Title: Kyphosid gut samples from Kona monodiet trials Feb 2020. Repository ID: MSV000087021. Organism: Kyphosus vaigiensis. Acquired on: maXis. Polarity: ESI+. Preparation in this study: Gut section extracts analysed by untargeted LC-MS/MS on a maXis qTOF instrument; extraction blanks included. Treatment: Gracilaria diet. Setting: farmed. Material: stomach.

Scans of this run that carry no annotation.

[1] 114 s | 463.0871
**MAIN PEAKS [above 20% of base peak]** 112.0433, 136.0554, 216.0858
**OTHER PEAKS [below 20%]** 81.0235, 86.0882, 102.0466, 113.0465, 120.0741, 129.0968, 130.0433, 147.0695, 147.1076, 148.0562, 152.0514, 173.0880, 200.1377, 201.0829, 201.1209, 205.0951, 215.1348, 217.0898, 226.0783

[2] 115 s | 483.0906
**MAIN PEAKS [above 20% of base peak]** 136.0555, 152.0510
**OTHER PEAKS [below 20%]** 81.0246, 86.0863, 110.0639, 112.0422, 116.0642, 120.0742, 129.0962, 130.0423, 135.0221, 137.0564, 147.0680, 153.0525, 162.0139, 173.0841, 179.0459, 183.1090, 186.0835, 216.0838, 217.0845, 249.1223

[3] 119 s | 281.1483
**MAIN PEAKS [above 20% of base peak]** 110.0641, 120.0736, 136.0562
**OTHER PEAKS [below 20%]** 84.0343, 84.0715, 86.0861, 91.0455, 119.0412, 123.0351, 129.0950, 130.0443, 142.0625, 147.0373, 159.0835, 165.0502, 166.0534, 167.1143, 171.1092, 175.1159, 182.0748, 195.1103, 209.0900

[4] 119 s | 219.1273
**MAIN PEAKS [above 20% of base peak]** 110.0634, 156.0710
**OTHER PEAKS [below 20%]** 83.0506, 86.0867, 95.0507, 111.0656, 119.0658, 120.0733, 130.0577, 157.0739, 157.1298, 162.0966, 166.0585

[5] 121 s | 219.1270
**MAIN PEAKS [above 20% of base peak]** 110.0637, 156.0719
**OTHER PEAKS [below 20%]** 83.0505, 86.0873, 95.0523, 111.0650, 112.0701, 116.0640, 120.0724, 130.0605, 157.0793, 157.1282, 158.0870, 162.0982, 217.1039

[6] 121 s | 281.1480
**MAIN PEAKS [above 20% of base peak]** 136.0562
**OTHER PEAKS [below 20%]** 81.0247, 84.0331, 84.0709, 86.0877, 91.0447, 109.0622, 110.0641, 116.0625, 119.0271, 120.0744, 123.0361, 129.0955, 130.0454, 130.0782, 144.0753, 147.1087, 155.0746, 156.0726, 187.1407, 195.1095, 209.0886

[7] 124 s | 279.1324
**MAIN PEAKS [above 20% of base peak]** 110.0643, 116.0629, 136.0686
**OTHER PEAKS [below 20%]** 84.0350, 84.0715, 86.0865, 91.0453, 102.0470, 119.0414, 120.0740, 129.0966, 130.0802, 132.0750, 137.0717, 141.0609, 143.1127, 147.0385, 147.1064, 156.0724, 168.0604, 187.1408, 196.1038

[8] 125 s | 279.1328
**MAIN PEAKS [above 20% of base peak]** 91.0452, 116.0635, 119.0412, 136.0692
**OTHER PEAKS [below 20%]** 84.0337, 84.0712, 86.0879, 98.0509, 102.0453, 108.0735, 110.0633, 114.0456, 118.0572, 120.0713, 129.0956, 130.0777, 137.0731, 147.0392, 169.1284

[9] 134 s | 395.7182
**MAIN PEAKS [above 20% of base peak]** 84.0713, 86.0876, 129.0959, 186.1201, 262.1370
**OTHER PEAKS [below 20%]** 110.0644, 120.0731, 130.0790, 130.0985, 136.0694, 139.0794, 147.1070, 157.0898, 159.0724, 159.0837, 167.0798, 173.1222, 226.1166, 244.1292, 287.1699, 301.1479, 390.2357

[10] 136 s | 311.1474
**MAIN PEAKS [above 20% of base peak]** 120.0741, 136.0689, 144.0744, 162.0857, 207.1098
**OTHER PEAKS [below 20%]** 84.0348, 84.0721, 110.0639, 119.0415, 121.0776, 129.0960, 130.0446, 130.0795, 137.0720, 147.1082, 152.0502, 156.0720, 159.0705, 163.0901, 185.0493, 193.0974, 208.1119

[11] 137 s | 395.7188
**MAIN PEAKS [above 20% of base peak]** 84.0714, 86.0870, 129.0959, 186.1196, 262.1375
**OTHER PEAKS [below 20%]** 110.0637, 120.0744, 130.0793, 130.0982, 136.0687, 147.1074, 157.0556, 157.0900, 173.1249, 197.1243, 209.0880, 226.1160, 244.1258, 245.1108, 263.1468, 301.1467, 390.2332

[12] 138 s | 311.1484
**MAIN PEAKS [above 20% of base peak]** 84.0707, 86.0879, 120.0734, 130.0798, 136.0700, 162.0874, 207.1087
**OTHER PEAKS [below 20%]** 84.0360, 102.0477, 110.0630, 116.0636, 119.0434, 126.0452, 129.0973, 144.0750, 145.0773, 147.1075, 163.0903, 180.0833, 185.0528, 208.1104, 213.1219

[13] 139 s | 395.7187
**MAIN PEAKS [above 20% of base peak]** 84.0718, 86.0871, 129.0955, 186.1193, 262.1378
**OTHER PEAKS [below 20%]** 84.0353, 110.0643, 120.0735, 130.0801, 130.0980, 147.1068, 155.1131, 169.0910, 173.1234, 225.1224, 226.1171, 244.1257, 263.1422, 269.1612, 287.1684, 301.1501, 390.2358

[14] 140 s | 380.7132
**MAIN PEAKS [above 20% of base peak]** 86.0870, 129.0954, 130.0809, 162.0723, 187.1031, 188.0521, 204.1293, 234.0606, 252.0707
**OTHER PEAKS [below 20%]** 84.0713, 110.0637, 120.0736, 136.0563, 136.0668, 147.1072, 181.0561, 184.0703, 186.1199, 192.0482, 215.0995, 244.0903, 305.1798

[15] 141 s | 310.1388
**MAIN PEAKS [above 20% of base peak]** 120.0735, 136.0692, 207.1101
**OTHER PEAKS [below 20%]** 84.0343, 84.0720, 86.0870, 110.0667, 112.0425, 121.0765, 129.0958, 130.0434, 130.0805, 137.0721, 141.0570, 144.0743, 147.1073, 162.0860, 175.1154, 180.0842, 193.0930, 213.1212, 223.1032

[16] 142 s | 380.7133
**MAIN PEAKS [above 20% of base peak]** 84.0711, 86.0872, 129.0957, 130.0782, 147.1069, 162.0735, 181.0577, 187.1042, 188.0524, 204.1316, 226.0807, 234.0597, 244.0908, 252.0703, 305.1801
**OTHER PEAKS [below 20%]** 110.0630, 120.0736, 136.0560, 184.0678, 186.1198, 192.0472, 216.0960

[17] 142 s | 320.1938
**MAIN PEAKS [above 20% of base peak]** 84.0353, 86.0876, 102.0468, 130.0810, 132.0955, 141.0597, 141.0962, 147.1071, 159.0706, 183.1453, 244.1625
**OTHER PEAKS [below 20%]** 84.0716, 96.0358, 110.0626, 120.0743, 129.0961, 152.0507, 187.0655, 201.1199, 211.1428, 226.1523, 245.1643

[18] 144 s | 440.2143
**MAIN PEAKS [above 20% of base peak]** 110.0635, 143.1127, 152.0513, 199.1062, 217.1149, 227.1020, 235.1151, 267.1066, 355.1590, 356.1442, 396.1499, 424.1476
**OTHER PEAKS [below 20%]** 84.0719, 86.0874, 120.0727, 129.0953, 130.0428, 136.0562, 171.1079, 221.0999, 249.0968, 378.1427

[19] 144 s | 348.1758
**MAIN PEAKS [above 20% of base peak]** 86.0870, 102.0464, 126.0477, 132.0946, 144.0598, 154.0442, 171.0716, 189.0830
**OTHER PEAKS [below 20%]** 84.0342, 105.0572, 110.0624, 127.0460, 129.0966, 136.0656, 143.1077, 153.0609, 159.1077, 173.1250, 197.1234, 217.0781, 243.1289, 244.1622

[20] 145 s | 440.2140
**MAIN PEAKS [above 20% of base peak]** 110.0635, 129.0956, 143.1120, 199.1039, 217.1154, 221.1004, 227.0992, 267.1072, 355.1600, 356.1445, 396.1498
**OTHER PEAKS [below 20%]** 111.0659, 136.0553, 152.0514, 156.0718, 162.0979, 171.1079, 235.1144, 354.1758, 355.6625, 378.1417, 424.1489

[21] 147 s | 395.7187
**MAIN PEAKS [above 20% of base peak]** 84.0710, 86.0869, 129.0956, 186.1190, 262.1371
**OTHER PEAKS [below 20%]** 102.0466, 120.0727, 130.0800, 130.0981, 139.0806, 147.1077, 173.1245, 187.1364, 197.1257, 209.0885, 225.1214, 226.1154, 244.1267, 245.1128, 263.1406, 301.1476, 390.2316

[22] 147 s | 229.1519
**MAIN PEAKS [above 20% of base peak]** 84.0707, 86.0874, 116.0630, 120.0728
**OTHER PEAKS [below 20%]** 91.0444, 103.0479, 110.0631, 113.9567, 117.0670, 118.9367, 121.0771, 129.0963, 130.0859, 136.0686, 158.0849

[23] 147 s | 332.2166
**MAIN PEAKS [above 20% of base peak]** 84.0712, 86.0867, 110.0620, 129.0966, 143.1120, 185.1608, 213.0852
**OTHER PEAKS [below 20%]** 84.0354, 102.0463, 120.0599, 130.0815, 130.1009, 136.0554, 152.0512, 154.0906, 155.0754, 156.0754, 185.0877, 186.1637, 195.0830, 201.1205, 219.1301

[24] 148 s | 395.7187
**MAIN PEAKS [above 20% of base peak]** 84.0712, 86.0870, 129.0954, 186.1195, 262.1372
**OTHER PEAKS [below 20%]** 102.0455, 120.0734, 130.0793, 130.0998, 131.0775, 147.1069, 155.1116, 169.0930, 173.1239, 197.1243, 225.1213, 226.1159, 244.1265, 245.1108, 272.1226, 287.1685, 301.1502

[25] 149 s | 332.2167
**MAIN PEAKS [above 20% of base peak]** 84.0707, 86.0868, 129.0966, 143.1121, 185.1616
**OTHER PEAKS [below 20%]** 84.0356, 87.0887, 102.0464, 110.0630, 120.0707, 130.0431, 130.0809, 159.1078, 166.0487, 167.0762, 171.1089, 185.0881, 199.1817, 201.1194, 213.0815, 213.1560, 215.1338

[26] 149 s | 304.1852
**MAIN PEAKS [above 20% of base peak]** 84.0720, 86.0870, 129.0967, 159.1079
**OTHER PEAKS [below 20%]** 84.0362, 87.0903, 102.0477, 110.0645, 114.0830, 115.0781, 120.0740, 128.1007, 130.0444, 130.0810, 136.0602, 141.0971, 147.1110, 152.0512, 160.1106, 169.0989, 185.1586, 187.1036

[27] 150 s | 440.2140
**MAIN PEAKS [above 20% of base peak]** 110.0638, 143.1120, 199.1047, 217.1151, 221.1019, 227.0997, 267.1058, 355.1586, 356.1434, 396.1515
**OTHER PEAKS [below 20%]** 102.0460, 129.0952, 156.0727, 162.0979, 171.1081, 218.1192, 235.1159, 239.1132, 354.1793, 355.6614, 378.1392, 424.1440

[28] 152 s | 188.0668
**MAIN PEAKS [above 20% of base peak]** 91.0452, 115.0467, 118.0578, 142.0588, 143.0670, 144.0735, 146.0542
**OTHER PEAKS [below 20%]** 84.0713, 92.0499, 103.0449, 116.0520, 117.0510, 119.0613, 127.0473, 128.0420, 132.0734, 141.0493, 145.0773, 147.0560, 155.0535, 170.0557, 171.0609

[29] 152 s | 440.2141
**MAIN PEAKS [above 20% of base peak]** 110.0635, 143.1117, 199.1035, 217.1152, 221.1001, 227.1003, 235.1159, 267.1064, 355.1596, 356.1457, 396.1490, 424.1478
**OTHER PEAKS [below 20%]** 144.1149, 156.0712, 162.0967, 171.1075, 218.1182, 233.1037, 239.1127, 249.0952, 354.1747, 378.1429

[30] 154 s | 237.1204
**MAIN PEAKS [above 20% of base peak]** 120.0737
**OTHER PEAKS [below 20%]** 84.0715, 103.0460, 107.0415, 110.0632, 121.0763, 129.0942, 131.0430, 166.0818
